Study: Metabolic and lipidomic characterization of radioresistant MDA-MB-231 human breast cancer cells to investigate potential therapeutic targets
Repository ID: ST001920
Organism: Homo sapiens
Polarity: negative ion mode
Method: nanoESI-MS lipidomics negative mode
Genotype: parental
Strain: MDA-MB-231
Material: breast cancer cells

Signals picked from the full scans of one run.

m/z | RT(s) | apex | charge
1012.5 | 92 | 2.4e3 | -
1063.7 | 92 | 2.3e3 | -
744.7 | 92 | 2.3e3 | -
559.3 | 92 | 5.6e3 | -
761.7 | 92 | 4.8e3 | -
569.3 | 92 | 3.0e3 | -
597.3 | 92 | 3.0e3 | -
599.9 | 92 | 2.6e3 | -
818.0 | 92 | 2.4e3 | -
623.0 | 92 | 2.3e3 | -
810.5 | 92 | 4.1e3 | -
556.8 | 92 | 4.0e3 | -
759.0 | 92 | 4.0e3 | -
719.6 | 92 | 3.0e3 | -
745.6 | 92 | 2.9e3 | -
777.5 | 92 | 2.5e3 | -
764.6 | 92 | 2.2e3 | -
812.2 | 92 | 2.1e3 | 1
588.1 | 92 | 4.8e3 | -
818.4 | 92 | 4.2e3 | -
758.3 | 92 | 4.2e3 | -
861.8 | 92 | 4.0e3 | -
551.1 | 92 | 3.5e3 | -
805.3 | 92 | 2.5e3 | -
614.5 | 92 | 2.2e3 | -
559.9 | 93 | 4.4e3 | -
595.5 | 93 | 4.4e3 | -
806.4 | 93 | 3.7e3 | -
579.5 | 93 | 2.9e3 | -
865.6 | 93 | 2.2e3 | -
792.5 | 93 | 2.2e3 | -
559.9 | 93 | 4.2e3 | -
590.2 | 93 | 4.1e3 | -
576.1 | 93 | 3.0e3 | -
844.5 | 93 | 2.5e3 | -
748.6 | 93 | 4.5e3 | -
718.6 | 93 | 4.5e3 | -
616.8 | 93 | 3.3e3 | -
887.0 | 93 | 3.2e3 | -
618.2 | 93 | 2.9e3 | 1
614.4 | 93 | 2.8e3 | -
758.6 | 93 | 2.8e3 | -
1059.4 | 93 | 2.5e3 | -
759.6 | 93 | 5.4e3 | -
588.9 | 93 | 4.3e3 | -
606.7 | 93 | 4.2e3 | -
775.6 | 93 | 3.3e3 | -
1039.3 | 93 | 2.6e3 | -
814.6 | 93 | 2.3e3 | -
1037.3 | 93 | 2.2e3 | -
824.5 | 93 | 2.1e3 | -
835.6 | 93 | 5.8e3 | -
612.4 | 93 | 4.3e3 | -
790.6 | 93 | 3.7e3 | 1
883.6 | 93 | 2.8e3 | -
911.6 | 93 | 2.5e3 | -
1036.5 | 93 | 2.4e3 | 1
834.9 | 93 | 2.3e3 | -
560.5 | 93 | 5.4e3 | -
598.2 | 93 | 3.6e3 | -
774.5 | 93 | 3.2e3 | -
580.8 | 93 | 2.8e3 | -
575.6 | 93 | 2.6e3 | -
873.7 | 93 | 2.3e3 | -
634.0 | 93 | 2.3e3 | -
746.5 | 93 | 2.3e3 | -
539.2 | 93 | 5.5e3 | -
592.2 | 93 | 4.6e3 | -
616.6 | 93 | 3.5e3 | -
640.1 | 93 | 3.2e3 | -
622.1 | 93 | 2.3e3 | -
601.1 | 93 | 2.3e3 | -
844.4 | 93 | 2.2e3 | -
789.3 | 93 | 5.9e3 | 1
785.1 | 93 | 4.6e3 | -
1038.5 | 93 | 2.7e3 | -
581.5 | 93 | 2.4e3 | -
578.1 | 94 | 5.1e3 | -
789.1 | 94 | 4.6e3 | -
616.2 | 94 | 4.2e3 | -
613.8 | 94 | 3.0e3 | -
859.7 | 94 | 2.8e3 | -
886.6 | 94 | 5.3e3 | -
595.1 | 94 | 5.3e3 | -
776.6 | 94 | 3.4e3 | -
1040.4 | 94 | 2.6e3 | -
1012.5 | 94 | 2.6e3 | -
816.5 | 94 | 2.3e3 | -
568.2 | 94 | 5.8e3 | -
835.8 | 94 | 4.5e3 | -
833.8 | 94 | 3.2e3 | -
812.4 | 94 | 3.2e3 | -
889.6 | 94 | 3.0e3 | -
1063.0 | 94 | 2.5e3 | 1
534.3 | 94 | 5.0e3 | -
578.4 | 94 | 4.0e3 | -
749.6 | 94 | 2.4e3 | -
611.2 | 94 | 6.2e3 | -
807.5 | 94 | 5.9e3 | -
565.8 | 94 | 5.8e3 | -
596.2 | 94 | 5.8e3 | -
718.5 | 94 | 4.8e3 | -
612.0 | 94 | 4.4e3 | -
864.8 | 94 | 3.8e3 | -
606.3 | 94 | 3.4e3 | -
581.7 | 94 | 3.0e3 | -
512.1 | 94 | 2.6e3 | -
624.0 | 94 | 2.4e3 | -
764.4 | 94 | 2.1e3 | -
861.6 | 94 | 4.5e3 | 1
625.9 | 94 | 2.1e3 | -
633.0 | 94 | 3.5e3 | -
626.3 | 94 | 3.0e3 | -
607.8 | 94 | 2.7e3 | -
857.5 | 94 | 2.5e3 | -
716.6 | 94 | 2.4e3 | -
884.5 | 94 | 2.1e3 | -
559.3 | 94 | 6.0e3 | -
818.5 | 94 | 4.8e3 | 1
508.4 | 94 | 3.3e3 | -
579.1 | 94 | 2.8e3 | -
773.7 | 94 | 2.6e3 | -
592.6 | 94 | 2.6e3 | -
792.4 | 94 | 2.5e3 | 1
1087.5 | 94 | 2.1e3 | -
621.2 | 94 | 2.1e3 | -
641.1 | 94 | 2.1e3 | -
790.3 | 95 | 3.9e3 | 1
597.8 | 95 | 3.2e3 | -
806.5 | 95 | 3.1e3 | -
512.0 | 95 | 2.8e3 | -
551.6 | 95 | 2.8e3 | -
835.2 | 95 | 2.5e3 | -
641.9 | 95 | 2.3e3 | -
1087.1 | 95 | 2.1e3 | -
591.2 | 95 | 3.9e3 | -
569.1 | 95 | 2.7e3 | -
1041.5 | 95 | 2.4e3 | 1
610.2 | 95 | 6.1e3 | -
836.5 | 95 | 4.0e3 | -
804.5 | 95 | 2.5e3 | -
766.6 | 95 | 2.4e3 | -
722.6 | 95 | 2.3e3 | -
1033.9 | 95 | 2.1e3 | -
809.1 | 95 | 4.0e3 | -
580.1 | 95 | 3.6e3 | -
834.6 | 95 | 3.3e3 | -
833.5 | 95 | 3.2e3 | -
1065.7 | 95 | 3.0e3 | 1
552.5 | 95 | 2.6e3 | -
618.5 | 95 | 2.4e3 | -
771.8 | 95 | 2.2e3 | -
747.8 | 95 | 5.6e3 | -
761.7 | 95 | 4.1e3 | -
1042.5 | 95 | 2.4e3 | 1
732.3 | 95 | 2.4e3 | -
608.0 | 95 | 5.3e3 | -
758.2 | 95 | 4.3e3 | -
777.5 | 95 | 3.1e3 | 1
837.5 | 95 | 2.8e3 | -
1086.3 | 95 | 2.2e3 | 1
596.2 | 95 | 5.5e3 | -
568.3 | 95 | 5.2e3 | -
819.5 | 95 | 3.4e3 | -
600.1 | 95 | 3.3e3 | -
577.1 | 95 | 3.1e3 | -
775.4 | 95 | 2.7e3 | -
648.1 | 95 | 2.4e3 | -
805.1 | 95 | 2.2e3 | -
862.6 | 95 | 3.4e3 | -
775.5 | 95 | 3.0e3 | -
507.2 | 95 | 2.5e3 | -
721.6 | 95 | 2.3e3 | -
640.9 | 95 | 2.2e3 | -
539.0 | 96 | 5.8e3 | -
785.0 | 96 | 3.7e3 | -
549.7 | 96 | 3.0e3 | -
722.6 | 96 | 2.8e3 | -
831.4 | 96 | 2.7e3 | -
716.7 | 96 | 2.6e3 | -
649.0 | 96 | 2.1e3 | -
1066.3 | 96 | 2.4e3 | -
775.8 | 96 | 2.1e3 | -
807.7 | 96 | 5.7e3 | -
614.0 | 96 | 3.8e3 | -
719.6 | 96 | 3.2e3 | 1
533.7 | 96 | 3.2e3 | -
776.6 | 96 | 3.0e3 | -
634.7 | 96 | 2.4e3 | -
647.2 | 96 | 2.2e3 | -
809.4 | 96 | 3.7e3 | -
1065.7 | 96 | 2.8e3 | -
746.6 | 96 | 2.8e3 | -
832.4 | 96 | 2.8e3 | -
757.5 | 96 | 2.5e3 | -
721.5 | 96 | 2.1e3 | -
582.8 | 96 | 5.8e3 | -
758.1 | 96 | 4.3e3 | -
508.5 | 96 | 3.5e3 | -
595.6 | 96 | 3.3e3 | -
